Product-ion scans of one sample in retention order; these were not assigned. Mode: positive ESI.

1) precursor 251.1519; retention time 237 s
234.950 999; 229.061 334; 196.934 311; 233.156 281
198.930 251; 163.111 227; 228.959 220; 217.006 134
245.969 110

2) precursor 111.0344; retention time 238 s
97.027 999; 88.021 421; 95.035 291; 81.939 287
87.006 284; 79.015 195

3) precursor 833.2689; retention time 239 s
635.206 999; 831.290 903; 288.058 838; 415.131 796
460.254 701; 485.314 690; 613.241 618; 383.147 612
542.203 607; 494.413 594

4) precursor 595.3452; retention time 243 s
133.085 999; 89.059 822; 177.111 442; 101.060 364
199.121 265; 283.174 228; 239.148 208; 221.143 172
417.155 162; 146.094 148

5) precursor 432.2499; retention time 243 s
388.888 999; 409.206 936; 416.262 873; 327.957 795
184.114 787; 208.074 779; 277.097 779; 143.112 755
395.182 755; 245.070 724

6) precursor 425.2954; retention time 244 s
117.092 999; 89.058 618; 175.131 526; 228.098 461
207.098 458; 233.172 393; 425.301 325; 383.118 318
175.155 316; 133.097 312

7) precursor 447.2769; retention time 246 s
277.093 999; 283.178 900; 412.154 877; 307.174 766
354.902 755; 411.265 732; 445.181 732; 177.121 685
348.865 680; 430.877 656

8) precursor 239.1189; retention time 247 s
163.074 999; 117.091 346; 105.033 229; 221.926 195
164.075 193; 110.073 178; 161.110 169; 219.142 126
118.096 89; 239.117 89

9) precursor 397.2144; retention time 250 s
394.717 999; 240.082 654; 211.017 649; 184.100 568
393.961 548; 301.904 543; 361.433 538; 225.165 517
247.082 487; 377.413 472

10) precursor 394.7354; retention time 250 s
103.081 999; 147.100 977; 393.221 849; 161.119 788
177.114 753; 209.135 506; 383.197 467; 104.077 462
101.059 444; 375.120 444

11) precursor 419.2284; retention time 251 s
417.266 999; 117.090 877; 147.099 518; 103.073 450
197.080 362; 217.106 352; 246.139 339; 417.203 335
115.034 332; 276.147 332

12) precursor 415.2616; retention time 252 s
103.074 999; 147.100 709; 177.112 704; 117.089 594
133.084 524; 263.090 505; 89.059 407; 178.113 367
161.115 358; 131.101 356

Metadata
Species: Homo sapiens
Acquired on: maXis
Preparation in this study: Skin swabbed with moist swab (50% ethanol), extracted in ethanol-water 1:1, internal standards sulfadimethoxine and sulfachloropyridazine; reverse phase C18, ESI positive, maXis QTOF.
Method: C18 reverse phase, ESI positive, maXis
Clinical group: healthy
Extract: ethanol-water 1:1
Material: facial skin swab
Data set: Shiseido skin samples
Tags: skin, beauty products
